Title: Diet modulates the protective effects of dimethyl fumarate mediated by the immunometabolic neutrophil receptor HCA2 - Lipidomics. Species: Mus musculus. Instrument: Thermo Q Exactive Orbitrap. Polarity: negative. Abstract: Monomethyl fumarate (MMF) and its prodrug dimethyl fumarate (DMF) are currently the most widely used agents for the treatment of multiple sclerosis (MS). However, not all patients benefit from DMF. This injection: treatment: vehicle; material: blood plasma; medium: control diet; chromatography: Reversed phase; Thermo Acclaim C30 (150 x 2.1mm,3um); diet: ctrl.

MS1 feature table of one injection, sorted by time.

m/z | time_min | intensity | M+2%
827.4595 | 8.83 | 6.0e5 | -
1744.0939 | 8.83 | 5.2e5 | 71
2525.6480 | 8.83 | 3.8e5 | 84
908.5641 | 8.83 | 3.7e5 | -
746.5104 | 8.83 | 2.7e5 | -
1125.5578 | 8.83 | 2.6e5 | -
956.5170 | 8.83 | 1.7e5 | -
810.5680 | 8.83 | 1.5e5 | -
2365.6736 | 8.89 | 5.2e5 | -
843.5487 | 8.89 | 5.2e5 | -
2420.7111 | 8.95 | 2.7e5 | -
2379.6550 | 8.95 | 2.6e5 | -
1652.1101 | 9.01 | 7.2e5 | -
2435.6656 | 9.01 | 4.3e5 | -
2409.6558 | 9.01 | 4.1e5 | -
257.5255 | 9.07 | 7.3e5 | -
1550.0888 | 9.07 | 6.9e5 | -
1559.9111 | 9.07 | 6.8e5 | -
279.2327 | 9.07 | 6.5e5 | -
390.0322 | 9.07 | 4.0e5 | -
671.4663 | 9.07 | 3.8e5 | -
2332.6802 | 9.07 | 3.8e5 | -
390.2827 | 9.07 | 3.6e5 | -
257.6292 | 9.07 | 2.8e5 | -
480.3089 | 9.07 | 2.1e5 | -
819.5483 | 9.11 | 6.1e5 | -
2711.4534 | 9.11 | 6.1e5 | -
689.5605 | 9.11 | 3.9e5 | -
1508.1492 | 9.11 | 3.3e5 | -
884.5646 | 9.11 | 3.0e5 | -
1605.1468 | 9.11 | 2.9e5 | -
2723.9572 | 9.17 | 4.8e5 | -
2723.4635 | 9.17 | 4.6e5 | -
1668.1216 | 9.17 | 3.7e5 | -
1600.1518 | 9.17 | 3.6e5 | -
260.5269 | 9.17 | 2.5e5 | -
2454.6543 | 9.17 | 2.5e5 | -
260.4150 | 9.17 | 2.2e5 | -
872.6023 | 9.22 | 3.5e5 | -
1577.1093 | 9.22 | 3.3e5 | -
